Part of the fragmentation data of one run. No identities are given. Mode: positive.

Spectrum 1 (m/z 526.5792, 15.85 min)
strong (>30%): 327.1751 509.3381
medium (5-30%): 328.1390 508.2587 508.8560 510.3410

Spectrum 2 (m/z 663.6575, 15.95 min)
strong (>30%): 551.3060 552.2835 607.3174
medium (5-30%): 495.2332 496.2216 543.3929 553.3083 608.3350 647.2478
weak (<5%): 549.2701

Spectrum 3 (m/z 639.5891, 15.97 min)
strong (>30%): 303.2256 337.2373 359.2517
medium (5-30%): 251.9913 287.3030 328.9294 335.1471 357.9281 360.2072 380.3345 386.3969 415.7113 499.4907 571.2729 575.2156 577.2512 580.4043 595.8976 602.4352 605.4190 620.4117 620.6595 621.1733 621.5853 623.3281 624.4608 626.1884 637.4579

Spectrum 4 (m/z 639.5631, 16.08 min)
strong (>30%): 283.2782 303.2244 359.2431 619.4366 620.2701 620.5758
medium (5-30%): 251.1551 261.1270 270.3402 309.1652 311.3532 337.2046 338.2433 339.2336 355.3071 360.2234 379.7002 380.1787 385.2040 395.3057 425.1786 506.8967 589.4015 599.1560 621.2177 621.4308 623.4142 637.4313

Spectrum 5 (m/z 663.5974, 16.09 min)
strong (>30%): 495.2536 551.2853 552.2819 607.3311
medium (5-30%): 297.3456 496.2222 543.3324 608.2911

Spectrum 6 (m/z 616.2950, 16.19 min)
strong (>30%): 281.2248 309.2306 415.1973 597.2161
medium (5-30%): 267.1838 282.2917 283.2489 310.2841 311.2496 416.1642 597.4209 598.3024 599.3384
weak (<5%): 219.1825 359.3214 596.3514 596.7249

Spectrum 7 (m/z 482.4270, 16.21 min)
strong (>30%): 283.1619 465.3297
medium (5-30%): 284.1490 296.3535 368.3705 463.3548 464.3738 464.7441 466.3093
weak (<5%): 177.0746 369.3869

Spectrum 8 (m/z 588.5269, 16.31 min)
strong (>30%): 283.2423
medium (5-30%): 255.2505 284.2716 389.1603 570.4197 570.8412 571.2593 571.9858 572.2943
weak (<5%): 269.2919

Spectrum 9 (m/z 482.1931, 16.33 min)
strong (>30%): 283.1384 465.2890
medium (5-30%): 296.3321 368.3810 463.1855 466.2431
weak (<5%): 177.0973 463.3805

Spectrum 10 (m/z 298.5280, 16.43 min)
strong (>30%): 253.0652 279.1422 279.7404 280.0543
medium (5-30%): 133.0225 135.0837 159.0847 163.0847 168.0215 193.1771 216.2092 219.1158 222.9979 250.8031 251.0565 255.1012 263.2391 278.1155 281.0234
weak (<5%): 261.1151

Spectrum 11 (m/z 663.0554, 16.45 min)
strong (>30%): 495.2590 551.2803 552.2809 607.2690
medium (5-30%): 496.2237 549.2993 608.3483 650.8949 651.3206

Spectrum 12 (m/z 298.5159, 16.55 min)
strong (>30%): 223.8033 279.1716 280.0271 281.0610
medium (5-30%): 103.0846 162.8341 163.0677 174.9906 180.1160 211.2091 236.1154 238.1774 239.1565 243.0845 250.8004 251.1668 253.1156 256.1152 261.1863 262.2719 262.8970 268.2716
weak (<5%): 100.9904 176.9548

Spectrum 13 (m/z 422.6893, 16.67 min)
strong (>30%): 336.2607 337.2449
medium (5-30%): 134.1227 135.1559 148.1181 322.2492 350.2500 351.2892 377.2930 405.2800 406.3106
weak (<5%): 296.2022 338.2576

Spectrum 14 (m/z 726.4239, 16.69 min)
strong (>30%): 681.4086
medium (5-30%): 283.2515 445.3310 447.2036 480.3044 515.1418 545.3114 553.3730 561.3286 661.4660 665.4067 670.3321 682.1054 682.4005 690.2111 706.3429 707.3759 708.5457 709.3803 724.3707
weak (<5%): 291.0801 295.1832 311.1935 385.2256 599.0073 607.3093 689.4422 723.5255

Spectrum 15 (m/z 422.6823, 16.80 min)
strong (>30%): 336.2621
medium (5-30%): 134.1436 148.1244 322.2410 337.2640 350.2825 351.2857 405.3276 407.3357
weak (<5%): 239.0814

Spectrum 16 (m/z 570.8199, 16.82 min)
strong (>30%): 371.1988 553.3591 554.3197
medium (5-30%): 177.0828 183.2221 267.1917 281.2621 283.1110 301.2247 372.1713 552.3726 555.3136
weak (<5%): 300.9348

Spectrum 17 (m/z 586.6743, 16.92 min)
strong (>30%): 474.3181 530.3293
medium (5-30%): 475.3407 476.3089 531.2974

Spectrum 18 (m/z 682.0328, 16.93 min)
strong (>30%): 232.9822 233.1402 290.7979 291.1358 348.8466 382.9295 386.6998 407.1430 425.3208 473.7634 481.5068 534.8669 540.3726 599.2302 670.3176 670.7241
medium (5-30%): 387.1180 447.2723 505.3214 511.2112 541.2037 556.4313 663.4182

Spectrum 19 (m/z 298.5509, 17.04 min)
strong (>30%): 123.1000 141.0842 252.8158 254.1159 264.1556 268.2407 280.1504 282.0845
medium (5-30%): 149.9544 169.8774 174.9598 175.9906 183.0528 185.1779 195.0204 245.0524 251.1460 253.1353 261.0824 263.0218 279.2092

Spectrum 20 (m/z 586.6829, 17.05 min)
strong (>30%): 474.2911 475.3444 530.3059
medium (5-30%): 281.2044 283.2659 371.2064 476.3439 531.3036 532.2704 568.1421 569.3622

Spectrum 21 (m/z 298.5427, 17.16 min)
strong (>30%): 134.9909 251.0159 253.1491 266.0219 279.0319 279.2499 280.1519 281.1142
medium (5-30%): 123.1198 133.0726 142.0835 169.0845 175.1456 181.0841 181.8969 228.1466 236.1778 239.0844 240.1467 249.0529 252.1156 252.8937 254.0077 254.1775 268.1771 270.2095 282.2478 283.0525

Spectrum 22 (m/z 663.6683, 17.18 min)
strong (>30%): 551.2905 607.3116 608.3029
medium (5-30%): 495.2796 496.2825 543.3384 552.2845
weak (<5%): 336.1476 497.2735 549.2747

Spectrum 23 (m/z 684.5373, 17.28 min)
strong (>30%): 429.0296
medium (5-30%): 268.9506 355.0478 356.0077 358.9485 374.8262 430.0235 431.0327 666.6635

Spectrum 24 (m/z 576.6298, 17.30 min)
strong (>30%): 296.3363 558.5689 559.5300
medium (5-30%): 297.3033 314.3360 560.5087

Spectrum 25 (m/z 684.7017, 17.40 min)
strong (>30%): 429.0338 430.0108
medium (5-30%): 355.0408 356.0505 431.0067
weak (<5%): 268.9581 359.0020

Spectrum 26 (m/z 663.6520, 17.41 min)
strong (>30%): 495.2743 551.2827 552.2581 607.3010 608.2739
medium (5-30%): 496.2467 497.3172
weak (<5%): 543.3966 553.2877 607.9464

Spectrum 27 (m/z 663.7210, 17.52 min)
strong (>30%): 551.2680 552.2772 607.2864
medium (5-30%): 495.2154 496.2369 608.3019
weak (<5%): 549.3161 609.3760

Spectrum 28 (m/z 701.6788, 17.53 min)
strong (>30%): 233.1176 309.3079 352.7441 354.9753 357.0753 362.1173 371.0092 425.2451 429.2797 445.0168 461.2854 475.3428 482.1697 503.1979 523.2812 541.2686 577.2814 654.4075 655.2714 656.4425 672.3940 673.2646 682.3667 683.4147 684.2016 684.4445 685.3145 689.1978

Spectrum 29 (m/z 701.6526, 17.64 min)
strong (>30%): 233.1652 291.1677 302.1472 309.2646 349.1929 355.0072 362.2089 386.0862 407.2594 445.2026 447.3565 475.3199 503.2472 529.3528 540.8040 570.2169 599.3206 606.2947 618.5876 621.5415 654.2693 666.3625 674.4197 682.4286 683.3668 684.4503 685.4221 689.7891

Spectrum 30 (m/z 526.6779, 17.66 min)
strong (>30%): 327.1677 509.2963
medium (5-30%): 283.2328 296.3708 306.7824 315.1737 324.2648 328.1501 368.4273 388.7465 396.3979 454.3835 455.3921 456.7097 507.3873 508.4003 508.8745 510.2519 511.3004
weak (<5%): 177.1621 284.2167 404.4032 440.3980 493.4170

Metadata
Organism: Fungi
MS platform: amaZon X
Preparation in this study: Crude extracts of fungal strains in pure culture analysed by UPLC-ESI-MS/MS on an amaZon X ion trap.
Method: UPLC-ESI-MS/MS, amaZon X
Setting: root endosphere isolate
Material: crude extract of pure fungal culture
Study: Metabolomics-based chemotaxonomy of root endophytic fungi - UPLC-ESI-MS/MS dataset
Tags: Endophytes, Fungi
